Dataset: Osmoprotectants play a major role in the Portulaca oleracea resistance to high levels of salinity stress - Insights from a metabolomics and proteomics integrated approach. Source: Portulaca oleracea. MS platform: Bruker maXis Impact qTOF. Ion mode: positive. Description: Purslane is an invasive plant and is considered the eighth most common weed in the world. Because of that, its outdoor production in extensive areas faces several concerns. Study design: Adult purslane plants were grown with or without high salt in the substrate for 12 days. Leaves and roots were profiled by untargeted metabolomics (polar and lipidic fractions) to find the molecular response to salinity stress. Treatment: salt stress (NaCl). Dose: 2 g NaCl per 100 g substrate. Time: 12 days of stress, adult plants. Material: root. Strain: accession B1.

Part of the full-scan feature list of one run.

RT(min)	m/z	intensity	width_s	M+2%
0.07	1522.0	4.0e5	2	-
0.07	359.3	2.9e3	4	-
0.08	307.3	1.3e5	1	6
0.08	293.2	1.3e5	2	4
0.08	363.4	4.7e4	1	-
0.08	289.3	2.8e4	1	-
0.08	305.3	1.8e4	3	-
0.08	310.2	1.4e4	3	24
0.08	447.3	1.2e4	4	-
0.08	301.2	1.0e4	2	9
0.08	548.5	1.0e4	3	-
0.08	419.3	8.0e3	2	-
0.08	345.3	7.3e3	2	-
0.08	329.3	7.1e3	3	-
0.08	348.3	6.4e3	3	-
0.08	376.4	6.3e3	1	-
0.08	357.3	6.0e3	1	-
0.08	405.4	5.7e3	1	-
0.08	332.3	5.6e3	1	-
0.08	288.2	5.5e3	1	-
0.08	304.3	5.4e3	1	-
0.08	694.1	5.3e3	3	-
0.08	391.4	5.1e3	1	-
0.08	419.4	4.7e3	1	-
0.08	337.3	4.4e3	3	-
0.08	385.3	4.0e3	1	-
0.08	392.3	3.8e3	4	-
0.08	310.2	3.6e3	4	-
0.08	406.4	3.1e3	2	-
0.08	360.3	3.0e3	3	-
0.08	557.5	2.9e3	3	-
0.08	369.3	2.7e3	3	-
0.08	476.4	2.6e3	1	-
0.08	404.4	2.6e3	1	-
0.09	322.1	2.7e5	2	2
0.09	294.2	5.8e4	3	4
0.09	663.5	3.3e4	2	12
0.09	294.2	2.7e4	3	9
0.09	319.3	2.0e4	2	-
0.09	652.5	1.6e4	2	17
